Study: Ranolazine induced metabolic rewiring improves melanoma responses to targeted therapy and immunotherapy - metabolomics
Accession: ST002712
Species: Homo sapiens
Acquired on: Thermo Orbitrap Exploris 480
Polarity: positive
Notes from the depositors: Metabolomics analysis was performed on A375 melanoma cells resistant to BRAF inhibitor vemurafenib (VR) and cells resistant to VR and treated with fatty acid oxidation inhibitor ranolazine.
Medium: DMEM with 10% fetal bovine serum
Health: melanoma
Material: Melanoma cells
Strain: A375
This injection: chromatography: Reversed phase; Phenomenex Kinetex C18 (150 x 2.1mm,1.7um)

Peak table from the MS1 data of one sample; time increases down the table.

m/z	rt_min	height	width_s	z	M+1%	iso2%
157.086	0.33	5.8e4	17	-	-	-
279.159	0.33	5.6e4	31	-	-	-
69.045	0.33	4.2e4	25	-	-	-
171.102	0.34	5.7e4	5	-	-	-
163.133	0.34	5.3e4	32	-	-	-
136.076	0.34	6.5e4	11	-	-	-
185.117	0.34	4.5e4	3	-	-	-
303.884	0.35	4.9e4	26	-	-	-
85.076	0.35	5.8e4	30	-	-	-
83.517	0.35	5.3e4	9	-	-	-
213.149	0.35	4.2e4	29	-	-	-
111.020	0.35	7.1e5	15	-	-	-
99.512	0.36	1.0e6	2	-	-	-
171.101	0.36	7.1e4	3	-	-	-
99.034	0.37	5.9e4	22	-	-	-
341.305	0.37	5.5e4	34	-	-	-
95.044	0.37	4.4e4	9	-	-	-
88.023	0.37	7.1e4	7	-	-	-
194.115	0.38	3.4e5	11	-	-	-
179.103	0.38	5.3e4	33	-	-	-
112.520	0.38	4.3e4	9	-	-	-
93.034	0.39	8.6e4	7	-	-	-
133.079	0.39	5.9e4	34	-	-	-
99.512	0.40	1.0e6	13	-	-	-
111.081	0.40	4.1e4	30	-	-	-
173.081	0.41	4.9e4	26	-	-	-
123.117	0.41	4.3e4	12	-	-	-
156.110	0.41	4.2e4	6	-	-	-
111.039	0.42	5.8e4	19	-	-	-
195.119	0.42	4.2e4	12	-	-	-
197.154	0.42	5.0e4	29	-	-	-
123.044	0.42	4.4e4	29	-	-	-
166.107	0.43	4.8e4	27	-	-	-
129.055	0.43	4.6e4	33	-	-	-
208.131	0.44	4.4e4	19	-	-	-
606.920	0.44	6.2e4	30	-	-	-
256.235	0.44	5.9e4	34	-	-	-
195.138	0.44	4.3e4	21	-	-	-
127.112	0.44	4.8e4	30	-	-	-
301.474	0.45	6.0e4	33	-	-	-
435.295	0.45	4.6e4	29	-	-	-
88.023	0.45	5.2e4	4	-	-	-
171.102	0.46	5.9e4	10	-	-	-
183.988	0.46	4.4e4	1	-	-	-
99.531	0.46	2.3e5	33	-	-	-
70.514	0.46	4.8e4	4	-	-	-
115.050	0.47	4.3e4	33	-	-	-
159.965	0.47	5.5e4	24	-	-	-
159.102	0.47	5.3e4	16	-	-	-
95.044	0.48	4.3e4	6	-	-	-
110.522	0.48	8.8e4	2	-	-	-
139.075	0.48	5.8e4	33	-	-	-
186.185	0.48	5.4e4	34	-	-	-
183.988	0.48	5.1e4	2	-	-	-
417.212	0.48	5.1e4	32	-	-	-
187.152	0.48	4.2e4	14	-	-	-
151.112	0.48	4.1e4	8	-	-	-
227.410	0.49	8.7e4	1	-	-	-
227.164	0.49	4.1e4	15	-	-	-
83.517	0.50	4.4e4	2	-	-	-
97.065	0.50	4.3e4	28	-	-	-
267.232	0.50	6.3e4	34	-	-	-
403.215	0.50	5.9e4	32	-	-	-
403.219	0.50	5.1e4	15	-	-	-
110.522	0.51	1.1e5	2	-	-	-
185.117	0.52	4.1e4	2	-	-	-
236.939	0.53	9.3e4	26	-	-	-
199.133	0.53	4.2e4	24	-	-	-
110.522	0.54	9.0e4	2	-	-	-
241.180	0.54	4.3e4	27	-	-	-
113.547	0.54	4.3e4	1	-	-	-
139.112	0.54	5.3e4	32	-	-	-
114.091	0.55	5.4e4	33	-	-	-
97.534	0.56	6.6e4	22	-	-	-
79.018	0.57	5.7e5	33	-	-	-
171.102	0.57	5.9e4	2	-	-	-
204.967	0.57	4.3e4	23	-	-	-
74.032	0.57	2.1e5	1	-	-	-
207.985	0.57	1.8e5	2	-	-	-
94.545	0.57	1.4e5	1	-	-	-
183.988	0.57	4.7e4	3	-	-	-
251.201	0.57	4.0e4	24	-	-	-
130.008	0.58	4.9e5	2	-	-	-
143.040	0.58	3.5e5	2	-	-	-
176.013	0.58	2.6e5	2	-	-	-
120.024	0.58	2.5e5	2	-	-	-
148.019	0.58	1.6e5	2	-	-	-
198.001	0.58	1.2e5	3	-	-	-
172.018	0.58	9.8e4	2	-	-	-
199.029	0.58	8.8e4	2	-	-	-
102.013	0.58	7.6e4	2	-	-	-
111.522	0.58	6.8e4	3	-	-	-
106.992	0.58	6.2e4	2	-	-	-
179.990	0.58	5.7e4	2	-	-	-
171.101	0.58	5.5e4	2	-	-	-
163.018	0.58	4.8e4	2	-	-	-
204.045	0.58	4.2e4	2	-	-	-
100.011	0.58	1.5e5	2	-	-	-
91.006	0.58	9.0e4	2	-	-	-
215.993	0.58	8.1e4	1	-	-	-
87.044	0.58	6.2e4	32	-	-	-
168.025	0.58	5.4e4	1	-	-	-
190.979	0.58	4.4e4	2	-	-	-
85.029	0.58	4.3e4	31	-	-	-
91.045	0.59	1.1e5	2	-	-	-
103.053	0.59	9.6e4	2	-	-	-
149.953	0.59	5.9e4	2	-	-	-
255.939	0.59	5.2e4	2	-	-	-
195.025	0.59	4.3e4	1	-	-	-
74.032	0.59	9.9e5	2	-	-	-
110.009	0.59	8.9e5	2	1	13	15
128.019	0.59	8.8e5	2	1	13	14
83.039	0.59	8.0e5	2	-	-	-
123.040	0.59	7.1e5	2	1	12	17
102.553	0.59	7.1e5	2	-	-	-
95.044	0.59	6.1e5	2	-	-	-
94.546	0.59	5.0e5	2	-	-	-
94.547	0.59	3.0e5	2	-	-	-
82.014	0.59	2.5e5	2	-	-	-
91.542	0.59	2.3e5	2	-	-	-
100.024	0.59	2.0e5	2	-	-	-
72.028	0.59	1.6e5	2	-	-	-
169.046	0.59	1.5e5	2	-	-	-
250.960	0.59	1.5e5	2	-	-	-
103.552	0.59	1.3e5	2	-	-	-
97.053	0.59	1.3e5	2	-	-	-
65.073	0.59	1.1e5	1	-	-	-
112.112	0.59	9.7e4	3	-	-	-
242.623	0.59	9.4e4	2	-	-	-
156.051	0.59	9.2e4	2	-	-	-
127.075	0.59	7.2e4	2	-	-	-
185.983	0.59	6.9e4	2	-	-	-
161.096	0.59	4.2e4	18	-	-	-
74.033	0.60	3.8e5	2	-	-	-
152.036	0.60	3.7e5	2	-	-	-
242.000	0.60	1.4e5	2	1	26	-
97.552	0.60	1.3e5	2	-	-	-
84.038	0.60	1.1e5	2	-	-	-
265.016	0.60	1.1e5	1	-	-	-
85.045	0.60	1.1e5	2	-	-	-
71.529	0.60	1.0e5	2	-	-	-
141.051	0.60	8.4e4	2	-	-	-
227.944	0.60	7.3e4	2	-	-	-
97.055	0.60	7.3e4	2	-	-	-
103.055	0.60	6.3e4	1	-	-	-
239.201	0.60	5.8e4	33	-	-	-
168.051	0.60	5.5e4	2	-	-	-
147.113	0.60	4.1e5	2	-	-	-
229.099	0.60	1.8e5	1	-	-	-
208.087	0.60	8.8e4	1	-	-	-
82.039	0.60	6.4e4	2	-	-	-
160.181	0.61	5.9e4	2	-	-	-
204.957	0.61	8.7e5	2	1	12	14
304.894	0.61	2.1e5	2	-	-	-
440.869	0.61	1.2e5	2	-	-	-
372.882	0.61	1.1e5	2	-	-	-
217.105	0.61	8.8e4	2	-	-	-
236.907	0.61	7.9e4	1	-	-	-
177.996	0.61	6.5e4	1	-	-	-
340.932	0.62	9.0e5	2	-	-	-
408.919	0.62	8.7e5	2	1	13	14
476.907	0.62	6.5e5	2	1	18	15
544.894	0.62	5.9e5	2	1	22	-
680.869	0.62	4.7e5	2	1	27	16
748.857	0.62	3.8e5	2	1	23	23
342.930	0.62	1.4e5	1	-	-	-
793.847	0.62	4.3e5	1	1	23	-
725.860	0.62	4.0e5	2	2	45	-
691.866	0.62	3.8e5	2	1	31	-
657.873	0.62	3.4e5	2	-	-	-
816.844	0.62	3.3e5	2	1	25	-
140.068	0.62	3.2e5	3	-	-	-
827.841	0.62	2.9e5	2	-	-	-
929.822	0.62	2.3e5	1	-	-	-
767.841	0.62	1.7e5	1	-	-	-
704.368	0.62	1.7e5	1	-	-	-
835.829	0.62	1.6e5	1	-	-	-
658.374	0.62	1.3e5	1	-	-	-
692.368	0.62	1.3e5	1	2	90	-
665.861	0.62	1.2e5	1	-	-	-
862.336	0.62	1.1e5	1	2	110	-
256.962	0.62	8.1e4	2	-	-	-
191.115	0.62	8.0e4	1	-	-	-
612.882	0.62	4.6e5	2	-	-	-
759.854	0.62	3.2e5	2	-	-	-
895.828	0.62	2.5e5	2	-	-	-
861.834	0.62	2.3e5	1	1	51	-
623.879	0.62	2.1e5	1	2	41	-
293.209	0.62	1.7e5	3	-	-	-
210.110	0.62	1.7e5	3	-	-	-
733.847	0.62	1.7e5	1	-	-	-
185.115	0.62	1.6e5	4	-	-	-
200.081	0.62	1.6e5	1	-	-	-
277.214	0.62	1.4e5	3	-	-	-
952.819	0.62	1.4e5	2	-	-	-
963.816	0.62	1.3e5	1	-	-	-
760.355	0.62	1.2e5	1	-	-	-
220.935	0.62	1.1e5	2	-	-	-
195.063	0.62	1.0e5	2	-	-	-
218.186	0.62	9.6e4	2	-	-	-
